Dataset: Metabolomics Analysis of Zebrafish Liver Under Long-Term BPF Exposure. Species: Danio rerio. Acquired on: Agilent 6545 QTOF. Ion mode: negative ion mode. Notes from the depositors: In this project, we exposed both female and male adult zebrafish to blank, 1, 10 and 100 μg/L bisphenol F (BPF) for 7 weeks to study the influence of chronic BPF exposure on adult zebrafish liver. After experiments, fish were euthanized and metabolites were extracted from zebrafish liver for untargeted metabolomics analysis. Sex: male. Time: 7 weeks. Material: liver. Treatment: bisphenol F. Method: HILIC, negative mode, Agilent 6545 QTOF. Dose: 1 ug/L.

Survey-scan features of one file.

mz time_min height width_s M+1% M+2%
205.2 1.05 8.7e2 8 - -
535.5 1.05 8.2e2 7 - -
270.2 1.05 7.9e2 5 - -
444.4 1.05 4.1e2 5 - -
239.1 1.05 3.8e2 7 - -
740.3 1.05 2.7e2 10 - -
894.6 1.06 1.1e3 10 39 -
123.9 1.06 8.0e2 11 - -
938.6 1.06 7.6e2 9 70 -
864.5 1.06 5.5e2 10 - -
101.1 1.06 4.0e2 27 - -
866.6 1.08 3.7e4 8 39 12
892.6 1.08 2.5e3 10 48 -
852.6 1.08 1.5e3 10 44 -
890.6 1.08 1.5e3 9 58 -
880.6 1.08 8.6e2 9 - -
960.6 1.08 7.9e2 9 49 -
125.9 1.08 5.6e2 12 - -
824.5 1.08 5.0e2 8 - -
912.5 1.08 4.4e2 11 - -
248.1 1.08 4.0e2 10 - -
185.2 1.08 3.3e2 4 - -
816.6 1.08 2.9e2 9 - -
840.5 1.10 4.9e3 9 42 -
850.6 1.10 2.2e3 10 51 -
844.6 1.10 8.2e2 9 40 -
846.6 1.10 5.4e2 9 - -
848.6 1.10 3.9e2 8 - -
157.1 1.11 1.6e4 6 10 -
820.6 1.11 6.1e3 9 39 10
818.6 1.11 3.8e3 9 40 -
171.1 1.11 2.5e3 7 - -
804.6 1.11 6.2e2 10 - -
289.1 1.11 4.0e2 5 - -
286.2 1.11 4.0e2 4 - -
768.4 1.11 2.3e2 5 - -
165.0 1.13 4.6e2 13 - -
802.6 1.14 3.7e2 6 - -
794.6 1.14 3.0e2 7 - -
238.1 1.16 4.4e2 16 - -
531.3 1.18 4.2e4 6 20 5
143.1 1.18 2.1e3 7 - -
155.1 1.18 4.2e2 5 - -
150.0 1.18 3.2e2 10 - -
113.0 1.19 3.1e3 7 - -
763.6 1.19 3.0e3 7 39 10
498.3 1.19 6.1e2 5 - -
69.0 1.19 4.3e2 5 - -
136.0 1.21 3.6e2 8 - -
288.3 1.23 7.8e2 5 - -
966.0 1.23 2.7e2 14 - -
129.1 1.24 1.1e3 5 - -
214.0 1.24 9.8e2 6 - -
333.1 1.24 7.9e2 4 - -
524.3 1.24 5.6e2 4 - -
734.4 1.26 2.2e3 5 38 -
582.3 1.26 1.1e3 4 - -
628.3 1.26 1.0e3 4 - -
129.1 1.26 5.7e2 7 - -
619.3 1.26 5.3e2 4 - -
556.3 1.28 1.3e4 4 22 -
91.0 1.28 1.1e4 43 - -
103.0 1.28 4.2e3 5 - -
115.1 1.28 1.9e3 5 - -
237.1 1.28 1.2e3 18 - -
213.1 1.28 9.0e2 4 - -
75.0 1.28 6.8e2 43 - -
352.3 1.28 5.1e2 36 - -
120.1 1.28 4.8e2 5 - -
242.1 1.29 9.5e3 4 - -
101.1 1.29 6.3e2 4 - -
173.0 1.31 4.6e2 12 - -
84.0 1.33 2.1e3 17 - -
89.0 1.33 1.3e3 8 - -
169.1 1.33 1.2e3 13 - -
215.1 1.33 6.7e2 9 - -
140.1 1.33 5.0e2 10 - -
101.0 1.33 3.5e2 16 - -
171.0 1.34 9.0e2 14 - -
339.2 1.34 8.2e2 17 - -
184.1 1.34 5.3e2 14 - -
229.1 1.34 4.9e2 9 - -
210.9 1.34 4.0e2 19 - -
343.1 1.36 6.6e2 12 - -
499.2 1.36 5.2e2 21 - -
706.3 1.36 2.8e2 8 - -
173.0 1.38 5.7e3 13 10 8
208.9 1.38 8.7e2 21 - -
485.1 1.38 5.6e2 26 - -
125.9 1.38 3.2e2 19 - -
154.9 1.39 9.4e2 12 - -
232.9 1.39 7.0e2 12 - -
97.0 1.39 5.5e2 48 - -
513.2 1.43 3.8e2 14 - -
705.3 1.46 6.5e2 13 - -
560.9 1.48 4.6e2 31 - -
105.9 1.51 4.2e2 17 - -
109.0 1.51 2.9e2 5 - -
143.1 1.61 5.6e2 41 - -
272.9 1.61 3.6e2 24 - -
75.0 1.61 3.3e2 10 - -
92.0 1.64 3.5e2 9 - -
337.9 1.66 3.9e3 44 - -
339.9 1.66 1.3e3 54 - -
150.0 1.68 4.4e2 25 - -
257.9 1.68 3.4e2 7 - -
106.0 1.68 2.9e2 24 - -
325.2 1.69 1.4e3 28 25 -
213.1 1.69 7.5e2 8 - -
276.9 1.69 3.4e2 9 - -
117.9 1.69 3.1e2 12 - -
136.0 1.71 7.9e2 15 - -
311.2 1.73 1.8e3 30 19 -
339.2 1.73 7.9e2 22 - -
168.0 1.73 4.8e2 12 - -
239.1 1.73 4.7e2 26 - -
866.5 1.73 3.4e2 11 - -
195.9 1.73 2.9e2 12 - -
258.9 1.74 1.3e3 14 - -
101.0 1.74 8.7e2 11 - -
167.1 1.74 6.6e2 12 - -
203.9 1.74 4.3e2 9 - -
265.1 1.74 3.8e2 14 - -
531.3 1.76 2.9e3 9 28 -
183.0 1.76 1.1e3 15 - -
256.1 1.76 5.7e2 20 - -
381.2 1.76 3.6e2 9 - -
249.0 1.78 1.1e5 18 1 -
116.9 1.78 2.7e3 17 - -
113.0 1.78 1.6e3 14 - -
293.2 1.78 6.6e2 17 - -
198.0 1.78 5.9e2 8 - -
238.1 1.78 5.4e2 15 - -
966.0 1.78 4.1e2 37 - -
166.1 1.79 1.0e4 13 - -
242.0 1.79 7.9e3 7 11 -
199.0 1.79 8.8e2 12 - -
297.2 1.79 8.3e2 25 - -
97.0 1.79 6.9e2 22 - -
139.0 1.79 2.5e2 9 - -
114.9 1.81 4.2e3 13 - -
237.1 1.82 3.1e3 6 14 -
241.1 1.82 5.4e2 4 - -
556.3 1.84 6.5e3 4 - -
734.4 1.84 4.3e3 4 41 -
115.1 1.84 7.4e2 39 - -
136.0 1.84 5.2e2 28 - -
171.1 1.84 4.4e2 17 - -
91.0 1.86 1.1e4 121 6 4
514.3 1.86 2.7e3 4 - -
101.1 1.86 2.0e3 4 - -
121.0 1.87 1.3e3 6 - -
578.3 1.87 1.0e3 4 - -
113.0 1.87 6.7e2 5 - -
75.0 1.87 6.3e2 120 - -
256.2 1.87 3.1e2 6 - -
123.9 1.89 3.5e2 52 - -
81.0 1.91 5.6e2 18 - -
87.0 1.91 5.5e2 13 - -
485.1 1.91 4.2e2 37 - -
134.0 1.92 2.7e3 7 - -
157.1 1.92 5.8e2 11 - -
256.2 1.99 3.2e2 11 - -
129.1 1.99 2.5e2 7 - -
499.2 2.02 4.1e2 36 - -
408.0 2.02 3.8e2 10 - -
411.1 2.02 2.6e2 9 - -
150.0 2.04 3.4e2 19 - -
265.1 2.04 2.8e2 10 - -
234.1 2.06 1.9e3 10 - -
145.0 2.06 1.3e3 9 - -
87.0 2.09 6.9e2 12 - -
231.6 2.09 5.8e2 12 - -
157.1 2.12 4.9e2 10 - -
111.0 2.14 1.5e3 9 - -
256.2 2.14 2.9e2 4 - -
208.9 2.16 6.6e2 40 - -
89.0 2.16 3.8e2 43 - -
83.0 2.17 3.4e3 9 - -
87.0 2.17 6.5e2 11 - -
85.0 2.17 4.1e2 12 - -
175.0 2.17 2.9e2 14 - -
238.1 2.19 2.9e2 22 - -
85.0 2.21 1.1e3 9 - -
155.0 2.21 5.7e2 45 - -
97.0 2.21 5.4e2 21 - -
93.0 2.22 3.4e2 9 - -
343.1 2.22 3.2e2 22 - -
137.0 2.24 4.2e2 10 - -
105.9 2.24 2.6e2 12 - -
256.2 2.26 3.9e2 9 - -
173.0 2.27 3.1e3 41 12 -
311.2 2.31 8.2e2 6 - -
232.9 2.31 4.4e2 38 - -
73.0 2.31 3.3e2 8 - -
106.0 2.32 2.6e2 10 - -
186.1 2.34 3.5e2 6 - -
157.1 2.36 5.5e2 18 - -
103.0 2.36 4.1e2 13 - -
239.1 2.36 3.2e2 13 - -
